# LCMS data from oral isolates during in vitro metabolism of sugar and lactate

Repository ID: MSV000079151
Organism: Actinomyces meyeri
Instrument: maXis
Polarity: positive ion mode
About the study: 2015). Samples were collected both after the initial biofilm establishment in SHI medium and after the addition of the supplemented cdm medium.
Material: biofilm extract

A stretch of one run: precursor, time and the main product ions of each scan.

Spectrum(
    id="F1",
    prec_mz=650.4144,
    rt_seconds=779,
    mz_values=[186.8878, 217.1096, 264.2728, 265.2784, 282.2777, 283.3054, 331.1465, 345.1993, 357.2084, 359.2274, 362.9334, 422.2249, 435.2297, 515.9261, 579.8538, 607.9973, 614.3737, 616.3880, 618.7372, 619.2026, 620.4270, 620.9372, 621.4639, 633.6425, 646.4664, 648.3958, 648.4518, 648.5630],
    intensity_values=[9, 11, 12, 12, 10, 9, 10, 13, 10, 11, 11, 11, 11, 10, 10, 10, 11, 10, 9, 16, 100, 31, 15, 9, 10, 9, 25, 9]
)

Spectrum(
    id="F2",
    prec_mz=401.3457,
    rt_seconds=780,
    mz_values=[98.9879, 107.0879, 124.9966, 133.1029, 135.1166, 149.1351, 175.1124, 184.0754, 195.0412, 202.1393, 222.9656, 250.2548, 253.2039, 295.1698, 300.1725, 302.1584, 344.9938, 356.9879, 367.9933, 369.0034, 373.7396, 378.0009, 382.7465, 389.2601, 395.9681, 397.3752, 399.2838, 401.3473],
    intensity_values=[15, 11, 13, 10, 12, 19, 21, 17, 11, 13, 13, 15, 17, 14, 10, 11, 13, 10, 13, 11, 11, 18, 12, 15, 14, 13, 12, 100]
)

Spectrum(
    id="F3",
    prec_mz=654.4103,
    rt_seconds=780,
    mz_values=[151.1298, 158.9651, 164.0051, 174.9553, 186.1209, 252.9538, 262.9225, 312.1861, 319.1304, 337.1797, 373.0323, 425.7089, 486.9531, 574.1169, 587.9079, 599.4003, 619.8904, 620.4188, 620.9191, 621.4200, 621.9294, 622.4024, 622.9415, 630.9193, 642.4236, 645.2515, 651.9520, 652.1909],
    intensity_values=[5, 5, 5, 5, 5, 5, 6, 5, 5, 5, 5, 5, 4, 4, 5, 5, 4, 100, 63, 47, 17, 6, 10, 5, 5, 5, 5, 6]
)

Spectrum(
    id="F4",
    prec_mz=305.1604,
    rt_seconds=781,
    mz_values=[163.1118, 184.8930, 231.0887, 263.1549, 271.1502, 287.2299, 303.1452, 305.1615],
    intensity_values=[14, 17, 9, 9, 10, 7, 7, 100]
)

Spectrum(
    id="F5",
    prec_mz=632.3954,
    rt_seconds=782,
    mz_values=[121.1039, 132.9797, 173.0841, 196.0631, 216.9245, 226.9479, 307.1744, 318.2173, 362.9343, 484.3117, 493.4266, 597.9131, 598.3951, 598.8969, 599.4006, 599.9045, 600.3995, 600.8999, 607.8080, 628.8949, 629.4003, 629.5752, 629.7728, 630.3943, 630.6871],
    intensity_values=[5, 4, 4, 4, 3, 5, 3, 4, 4, 4, 15, 3, 100, 77, 27, 5, 4, 3, 3, 3, 3, 3, 4, 5, 3]
)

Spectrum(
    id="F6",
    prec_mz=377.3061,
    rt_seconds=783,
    mz_values=[90.9780, 107.9672, 147.1206, 174.1041, 175.9551, 193.1536, 197.9262, 226.9449, 227.1698, 241.9971, 243.9425, 256.9165, 289.1659, 310.9846, 315.0620, 315.8290, 317.2782, 329.2348, 340.2195, 374.3861, 375.2403, 375.3201, 377.3013],
    intensity_values=[11, 10, 13, 12, 12, 9, 10, 10, 10, 7, 9, 10, 7, 9, 8, 10, 18, 10, 7, 10, 8, 11, 100]
)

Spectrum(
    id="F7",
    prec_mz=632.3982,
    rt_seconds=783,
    mz_values=[135.1207, 137.1153, 173.0816, 183.1684, 191.1783, 239.0926, 249.1983, 270.9800, 286.3099, 287.2097, 320.2334, 340.2095, 399.2335, 424.9571, 482.3079, 485.3513, 493.4258, 494.4304, 571.4193, 576.3776, 583.3264, 598.3969, 598.8965, 599.4004, 610.6670, 629.3981, 630.3635, 632.3949],
    intensity_values=[33, 28, 27, 25, 27, 25, 26, 26, 23, 25, 26, 26, 26, 25, 45, 25, 70, 40, 27, 47, 27, 87, 92, 100, 34, 35, 28, 34]
)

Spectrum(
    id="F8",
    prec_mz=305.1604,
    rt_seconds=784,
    mz_values=[137.0589, 261.1316, 264.1860, 265.1508, 272.1115, 279.8510, 280.9440, 303.0967, 305.1560],
    intensity_values=[12, 9, 12, 10, 8, 6, 6, 6, 100]
)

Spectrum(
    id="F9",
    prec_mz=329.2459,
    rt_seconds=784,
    mz_values=[132.0883, 135.0000, 136.1075, 175.9497, 195.0429, 218.1073, 250.0252, 253.1978, 263.0291, 286.2800, 287.3175, 289.2470, 291.2644, 303.2906, 304.3000, 307.1639, 309.1628, 327.2357, 327.3812, 329.2434],
    intensity_values=[12, 8, 7, 7, 11, 7, 9, 8, 9, 19, 7, 11, 12, 14, 10, 11, 10, 19, 13, 100]
)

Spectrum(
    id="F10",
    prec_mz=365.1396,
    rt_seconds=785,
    mz_values=[130.9951, 137.1357, 149.0215, 151.1280, 158.9630, 226.9426, 269.1027, 323.2067, 324.2380, 327.2274, 331.2527, 341.2383, 345.2041, 349.2686, 352.1906, 359.2395, 363.1595, 363.2426, 363.2869, 363.3211, 365.1349],
    intensity_values=[8, 6, 10, 11, 9, 9, 4, 5, 10, 14, 8, 6, 7, 7, 8, 9, 10, 5, 7, 10, 100]
)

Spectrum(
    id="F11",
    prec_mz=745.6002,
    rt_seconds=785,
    mz_values=[135.1064, 146.9854, 151.1329, 184.0742, 185.9911, 186.0780, 195.0361, 195.1006, 220.1577, 221.2220, 240.2232, 245.0935, 256.1132, 297.1458, 413.2682, 440.3297, 467.3752, 489.3503, 517.3857, 549.3465, 551.5012, 592.3636, 604.5396, 606.5818, 625.1016, 680.4254, 726.6821, 745.5956],
    intensity_values=[16, 20, 15, 14, 18, 14, 14, 28, 15, 17, 16, 17, 16, 16, 18, 13, 23, 29, 16, 17, 28, 14, 23, 16, 16, 20, 16, 100]
)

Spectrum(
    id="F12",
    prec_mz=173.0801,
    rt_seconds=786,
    mz_values=[130.9313, 131.0611, 135.1053, 146.0918, 156.1328, 173.0788],
    intensity_values=[8, 10, 10, 11, 13, 100]
)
